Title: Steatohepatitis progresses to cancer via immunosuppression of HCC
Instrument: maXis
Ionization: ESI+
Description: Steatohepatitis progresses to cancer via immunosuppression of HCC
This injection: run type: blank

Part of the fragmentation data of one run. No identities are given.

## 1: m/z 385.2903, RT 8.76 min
# mass	abundance (%)
149.130	10
153.088	10
213.077	9
263.227	10
266.822	9
313.201	10
317.379	12
324.784	9
331.216	10
344.995	9
354.243	12
360.777	10
383.398	10
385.291	100

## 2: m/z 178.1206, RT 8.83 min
# mass	abundance (%)
107.973	7
116.987	6
119.051	9
119.974	11
126.101	10
149.009	10
151.083	5
153.935	7
153.980	6
154.939	7
155.934	8
165.976	7
167.019	14
178.120	100

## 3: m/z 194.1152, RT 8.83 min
# mass	abundance (%)
116.961	4
134.972	6
135.040	21
141.979	9
172.962	8
194.115	100

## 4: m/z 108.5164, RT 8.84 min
# mass	abundance (%)
86.006	47
87.003	63
96.007	100
98.009	31
105.013	49

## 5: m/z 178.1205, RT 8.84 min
# mass	abundance (%)
116.970	4
117.065	2
119.045	5
120.045	6
131.000	12
135.900	5
135.917	4
153.935	5
155.930	5
155.973	6
178.119	100

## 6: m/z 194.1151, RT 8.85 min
# mass	abundance (%)
135.044	18
142.964	5
155.969	11
166.975	15
169.001	10
175.932	12
185.991	15
194.115	100

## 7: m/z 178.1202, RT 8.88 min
# mass	abundance (%)
91.050	9
105.935	11
119.048	16
135.919	8
142.013	8
149.013	7
154.968	6
155.972	12
159.939	6
167.018	5
171.947	9
174.000	5
178.120	100

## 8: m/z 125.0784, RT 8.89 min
# mass	abundance (%)
84.960	30
102.946	30
102.970	38
115.962	99
116.968	51
125.076	100

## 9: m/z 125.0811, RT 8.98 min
# mass	abundance (%)
84.041	35
84.954	93
101.944	21
112.952	21
115.963	68
116.967	23
118.968	27
125.083	100

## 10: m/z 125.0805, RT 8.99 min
# mass	abundance (%)
81.051	21
84.959	91
103.945	16
115.963	68
118.973	41
125.079	100

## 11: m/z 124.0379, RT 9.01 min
# mass	abundance (%)
83.059	6
99.946	6
103.056	8
113.962	8
115.947	4
115.963	4
116.971	16
117.955	4
124.038	100

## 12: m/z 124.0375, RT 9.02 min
# mass	abundance (%)
84.963	7
102.953	6
112.018	5
113.950	4
113.967	11
115.962	2
116.962	3
117.947	5
124.037	100

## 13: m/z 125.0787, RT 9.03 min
# mass	abundance (%)
111.938	16
115.962	34
116.969	100

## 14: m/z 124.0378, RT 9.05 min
# mass	abundance (%)
82.946	3
102.952	5
113.964	11
115.963	9
124.037	100

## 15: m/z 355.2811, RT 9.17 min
# mass	abundance (%)
81.071	6
152.079	7
184.951	6
254.920	4
264.240	6
287.928	5
295.114	4
306.988	7
312.922	8
331.308	12
333.281	8
336.074	7
337.275	4
355.279	100

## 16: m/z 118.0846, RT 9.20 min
# mass	abundance (%)
76.923	3
76.935	6
86.950	5
101.056	6
104.938	5
118.085	100

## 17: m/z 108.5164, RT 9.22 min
# mass	abundance (%)
87.004	100
96.007	77

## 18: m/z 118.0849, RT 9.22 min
# mass	abundance (%)
76.933	4
94.942	5
100.021	5
118.084	100

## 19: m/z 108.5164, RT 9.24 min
# mass	abundance (%)
87.004	100
90.902	50
98.008	89

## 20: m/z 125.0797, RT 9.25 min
# mass	abundance (%)
84.945	17
115.964	41
116.969	35
117.957	16
118.965	10
125.082	100

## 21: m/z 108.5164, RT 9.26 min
# mass	abundance (%)
87.002	100
98.013	16
100.018	33

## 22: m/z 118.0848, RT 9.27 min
# mass	abundance (%)
76.934	4
98.016	4
102.953	4
118.084	100

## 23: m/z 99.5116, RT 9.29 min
# mass	abundance (%)
79.001	12
87.004	100
88.005	40
96.010	26
97.010	74

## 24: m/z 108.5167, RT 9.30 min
# mass	abundance (%)
84.519	16
86.501	4
87.003	12
87.125	5
95.011	7
95.509	11
97.514	37
98.511	100
99.514	29
108.517	15

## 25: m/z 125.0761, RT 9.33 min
# mass	abundance (%)
74.938	50
84.046	78
84.960	78
96.044	59
100.948	44
102.042	57
102.968	18
115.962	28
116.971	100
120.001	50

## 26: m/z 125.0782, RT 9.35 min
# mass	abundance (%)
80.046	22
84.960	28
85.962	18
110.015	18
113.045	20
115.942	15
115.962	33
116.969	15
125.082	100

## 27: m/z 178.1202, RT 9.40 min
# mass	abundance (%)
94.899	4
104.051	4
119.048	14
135.922	12
136.951	5
137.918	4
148.084	6
149.106	4
150.098	6
153.934	9
173.944	4
178.120	100

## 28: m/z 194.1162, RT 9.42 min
# mass	abundance (%)
101.042	7
135.042	26
149.013	7
150.097	9
152.966	6
153.100	5
159.949	4
182.082	8
188.966	8
194.115	100

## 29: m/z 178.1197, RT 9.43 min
# mass	abundance (%)
91.055	8
119.049	22
135.115	5
135.918	3
153.936	5
160.079	5
178.121	100

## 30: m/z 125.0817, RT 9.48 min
# mass	abundance (%)
84.959	28
90.948	23
102.974	12
115.963	17
116.970	65
125.080	100

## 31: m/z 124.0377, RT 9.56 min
# mass	abundance (%)
80.050	11
83.059	7
84.945	6
114.957	7
115.964	8
118.017	8
124.037	100

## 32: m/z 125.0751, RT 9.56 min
# mass	abundance (%)
80.050	42
83.061	43
84.959	100
86.089	58
86.941	38
106.028	37
107.046	42
115.966	63
116.941	32
116.970	40
117.968	55

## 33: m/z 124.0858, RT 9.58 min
# mass	abundance (%)
84.959	3
115.963	23
116.970	3
122.024	3
124.084	100

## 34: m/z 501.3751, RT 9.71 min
# mass	abundance (%)
95.090	8
161.134	7
184.065	8
216.917	8
365.313	6
372.766	6
377.777	10
385.920	7
403.116	11
449.720	7
450.237	7
458.529	8
499.266	15
501.374	100

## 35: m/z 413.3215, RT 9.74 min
# mass	abundance (%)
117.070	6
152.152	5
154.938	7
172.938	5
251.985	5
256.004	6
289.821	6
313.114	6
333.792	5
372.742	6
390.727	8
400.259	7
400.791	9
413.320	100

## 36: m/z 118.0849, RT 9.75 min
# mass	abundance (%)
76.930	4
86.021	4
94.937	2
118.083	100

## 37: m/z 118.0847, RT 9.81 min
# mass	abundance (%)
90.945	8
101.063	6
113.940	5
116.104	3
118.084	100

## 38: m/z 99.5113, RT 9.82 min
# mass	abundance (%)
87.004	18
88.003	62
96.009	16
97.010	100
98.007	28

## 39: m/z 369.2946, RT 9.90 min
# mass	abundance (%)
119.084	7
124.082	8
135.005	8
149.009	14
184.060	8
224.953	8
241.021	8
257.253	12
294.933	8
340.200	9
367.217	8
367.319	9
367.770	7
369.297	100

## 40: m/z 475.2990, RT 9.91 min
# mass	abundance (%)
195.946	21
251.044	100
269.058	22
307.109	88
308.105	16
338.806	14
363.172	98
364.175	18
419.231	87
420.233	29
431.157	14
437.729	14
473.334	27
475.297	90

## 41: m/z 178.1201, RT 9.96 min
# mass	abundance (%)
119.047	23
130.924	7
130.998	10
131.125	13
137.960	9
153.936	19
155.936	21
157.970	6
159.004	6
161.980	7
178.123	100

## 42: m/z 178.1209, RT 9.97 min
# mass	abundance (%)
97.991	5
117.064	6
117.936	5
119.050	12
119.897	7
135.919	3
149.011	4
151.084	5
153.934	10
155.970	6
158.948	5
160.949	5
178.120	100

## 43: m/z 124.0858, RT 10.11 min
# mass	abundance (%)
115.961	12
116.972	4
117.959	5
124.084	100

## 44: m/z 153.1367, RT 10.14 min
# mass	abundance (%)
112.075	11
133.974	6
135.066	19
136.083	11
153.137	100

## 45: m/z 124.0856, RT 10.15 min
# mass	abundance (%)
82.049	2
102.968	3
115.964	5
124.085	100

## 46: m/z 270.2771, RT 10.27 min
# mass	abundance (%)
136.085	8
186.945	11
190.002	8
218.195	7
226.103	10
252.094	13
254.922	10
255.250	6
255.318	9
270.275	100

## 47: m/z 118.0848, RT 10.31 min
# mass	abundance (%)
76.038	5
76.929	6
94.945	6
118.085	100

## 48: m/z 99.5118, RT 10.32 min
# mass	abundance (%)
83.046	35
83.991	24
88.004	67
89.002	28
97.010	100

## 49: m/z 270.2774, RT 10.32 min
# mass	abundance (%)
80.947	6
159.889	10
207.103	8
209.044	6
226.260	5
229.006	10
235.202	5
247.918	5
249.052	13
270.274	100

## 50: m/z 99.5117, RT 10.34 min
# mass	abundance (%)
79.002	64
88.004	100
97.007	23
97.131	28
98.008	61

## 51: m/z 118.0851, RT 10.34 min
# mass	abundance (%)
76.931	8
94.941	6
104.938	13
118.084	100

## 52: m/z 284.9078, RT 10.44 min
# mass	abundance (%)
95.072	39
151.111	59
166.975	50
174.903	61
192.883	46
220.863	43
230.870	32
231.913	30
243.879	64
261.895	100
268.017	34
269.248	68
279.906	43
283.286	55

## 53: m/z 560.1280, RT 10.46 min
# mass	abundance (%)
137.060	10
202.129	8
224.059	10
225.041	15
226.043	13
227.038	13
241.095	8
264.266	16
283.047	10
344.792	8
357.059	8
359.058	11
373.093	8
560.135	100

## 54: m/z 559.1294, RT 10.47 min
# mass	abundance (%)
223.062	13
225.040	5
225.060	6
285.008	4
299.059	4
301.056	4
356.071	4
357.066	5
371.023	4
371.102	7
372.101	5
373.093	24
374.108	5
559.131	100

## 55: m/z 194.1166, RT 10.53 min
# mass	abundance (%)
125.088	7
133.084	6
135.046	11
154.962	9
190.982	5
194.114	100

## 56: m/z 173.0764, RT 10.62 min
# mass	abundance (%)
90.948	11
130.965	10
133.928	7
151.940	17
163.970	16
173.076	100

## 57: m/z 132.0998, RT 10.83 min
# mass	abundance (%)
86.062	12
86.097	100
87.101	16
88.004	9
89.007	5
110.016	8
111.020	13
115.961	6
117.066	8
120.024	12
121.967	14
132.100	98

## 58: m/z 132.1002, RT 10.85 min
# mass	abundance (%)
86.097	97
87.100	12
88.002	10
109.974	8
115.047	7
115.964	15
120.024	6
121.963	5
132.099	100

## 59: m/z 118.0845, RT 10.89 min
# mass	abundance (%)
94.942	4
118.086	100

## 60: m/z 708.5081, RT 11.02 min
# mass	abundance (%)
125.001	5
138.053	4
184.070	100
185.075	8
383.139	9
439.204	10
495.262	14
551.331	19
552.342	4
607.385	5
663.452	19
664.454	9
705.595	21
706.544	23

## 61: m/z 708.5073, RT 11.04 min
# mass	abundance (%)
184.071	100
185.074	7
328.080	6
383.134	5
439.200	12
495.264	18
496.267	7
537.488	5
551.328	16
607.391	21
663.459	13
664.458	11
705.593	17
706.548	15

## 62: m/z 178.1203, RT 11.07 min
# mass	abundance (%)
82.067	5
91.050	6
97.988	6
119.045	14
133.100	7
135.907	4
135.925	6
162.101	8
178.119	100

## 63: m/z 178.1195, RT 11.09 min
# mass	abundance (%)
103.037	3
119.047	18
135.924	7
149.004	6
149.105	3
153.937	3
173.942	4
178.120	100

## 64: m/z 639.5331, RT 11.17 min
# mass	abundance (%)
121.098	5
163.145	6
197.024	5
312.270	7
446.813	6
482.756	6
485.846	6
538.522	8
540.053	6
550.128	8
556.854	6
619.349	6
637.306	5
639.535	100

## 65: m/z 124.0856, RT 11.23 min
# mass	abundance (%)
97.076	3
115.963	4
124.084	100

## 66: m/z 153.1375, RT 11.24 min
# mass	abundance (%)
105.045	6
109.075	20
110.946	11
125.107	8
125.949	6
131.983	6
135.061	5
135.927	9
136.038	11
144.972	7
153.136	100

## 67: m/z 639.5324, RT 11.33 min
# mass	abundance (%)
95.083	6
215.151	6
265.251	7
348.306	9
379.184	6
471.401	6
505.397	11
589.078	8
636.139	8
636.338	7
637.151	8
637.452	10
637.516	25
639.530	100

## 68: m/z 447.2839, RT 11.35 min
# mass	abundance (%)
140.985	7
167.054	10
169.047	8
184.070	13
187.034	78
190.991	7
244.928	10
283.243	8
359.022	23
409.667	8
424.927	11
426.278	8
438.313	8
447.285	100

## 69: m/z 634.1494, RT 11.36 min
# mass	abundance (%)
167.060	9
227.039	11
268.999	10
287.005	10
301.059	9
355.064	10
356.069	16
357.068	27
358.069	10
371.113	11
372.099	9
373.100	23
374.099	22
634.148	100

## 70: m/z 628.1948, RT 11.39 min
# mass	abundance (%)
223.060	38
224.061	10
225.040	23
281.051	13
297.080	21
299.059	26
355.067	44
356.064	10
357.066	12
371.099	100
372.099	34
373.099	20
445.120	33
446.121	12

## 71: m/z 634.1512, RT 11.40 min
# mass	abundance (%)
121.097	15
147.117	17
184.073	20
223.060	26
233.117	14
266.284	18
283.289	25
373.094	17
376.090	22
455.294	15
538.514	14
631.372	15
631.437	15
634.151	100

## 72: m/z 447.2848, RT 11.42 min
# mass	abundance (%)
184.063	4
187.009	5
187.034	85
188.037	7
196.066	5
225.054	4
274.055	4
341.226	4
415.230	5
417.358	4
418.315	4
436.764	4
445.234	9
447.284	100

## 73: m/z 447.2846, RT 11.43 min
# mass	abundance (%)
151.103	4
184.074	4
187.003	4
187.034	73
205.043	4
215.109	5
224.098	4
284.806	5
299.028	5
338.153	5
342.998	4
382.332	4
397.772	4
447.283	100

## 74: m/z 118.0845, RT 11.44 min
# mass	abundance (%)
76.932	5
108.006	7
118.085	100

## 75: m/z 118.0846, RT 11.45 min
# mass	abundance (%)
76.932	5
94.941	16
118.085	100

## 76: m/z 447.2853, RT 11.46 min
# mass	abundance (%)
159.115	11
184.068	12
187.034	43
205.022	12
230.932	13
278.008	11
297.900	11
342.958	31
359.027	11
364.185	12
384.701	12
388.167	12
445.234	18
447.285	100

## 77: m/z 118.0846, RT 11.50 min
# mass	abundance (%)
94.943	6
100.074	6
104.937	8
115.965	7
118.083	100

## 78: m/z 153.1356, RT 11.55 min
# mass	abundance (%)
83.062	12
111.078	8
112.053	12
115.969	8
124.085	6
126.100	7
153.137	100

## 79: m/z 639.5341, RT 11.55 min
# mass	abundance (%)
87.044	4
149.137	5
193.028	4
200.036	4
224.997	4
390.265	4
403.386	3
550.350	4
575.535	4
616.843	4
630.343	4
637.520	3
637.935	8
639.533	100

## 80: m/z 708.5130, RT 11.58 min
# mass	abundance (%)
184.072	47
327.073	22
383.140	24
439.203	43
495.266	80
496.271	24
551.326	47
552.321	27
607.393	43
608.399	29
663.452	100
664.466	39
706.535	18
708.516	99

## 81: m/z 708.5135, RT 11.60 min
# mass	abundance (%)
184.071	40
327.073	13
383.139	30
439.202	43
440.205	13
495.263	40
496.270	13
551.325	40
552.332	21
607.393	39
608.398	16
663.458	46
664.455	29
708.512	100

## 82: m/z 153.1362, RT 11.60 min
# mass	abundance (%)
96.080	10
135.112	8
135.926	13
137.094	8
153.139	100

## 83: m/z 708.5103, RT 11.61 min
# mass	abundance (%)
184.071	71
327.073	20
383.136	34
439.197	52
440.201	25
495.269	69
496.266	35
551.329	74
607.390	64
663.460	100
664.461	55
705.553	19
706.433	20
708.509	90

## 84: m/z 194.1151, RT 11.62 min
# mass	abundance (%)
135.046	24
136.047	11
137.105	7
144.970	11
151.042	9
152.947	5
153.962	9
177.056	11
194.114	100

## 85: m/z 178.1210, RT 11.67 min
# mass	abundance (%)
119.047	3
135.923	4
137.098	6
153.933	5
171.948	3
178.120	100

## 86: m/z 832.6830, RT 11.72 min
# mass	abundance (%)
182.007	9
184.070	57
238.168	8
264.266	8
265.250	12
282.276	33
283.278	12
385.268	10
652.626	56
653.625	22
670.631	100
671.641	53
830.581	10
832.685	15

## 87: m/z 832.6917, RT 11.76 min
# mass	abundance (%)
175.128	8
184.071	89
264.262	19
282.277	22
300.287	11
575.538	8
634.610	20
652.620	36
653.632	12
670.632	100
671.642	27
672.629	8
830.570	11
832.695	16

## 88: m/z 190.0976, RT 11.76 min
# mass	abundance (%)
121.073	8
121.972	14
141.983	12
144.984	9
150.113	10
167.931	9
173.108	12
174.059	9
190.094	100

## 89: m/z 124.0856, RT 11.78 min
# mass	abundance (%)
123.069	1
123.091	14
123.961	1
124.016	1
124.037	24
124.085	100

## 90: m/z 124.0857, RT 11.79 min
# mass	abundance (%)
115.966	3
124.085	100

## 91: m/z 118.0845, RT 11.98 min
# mass	abundance (%)
100.077	6
118.086	100
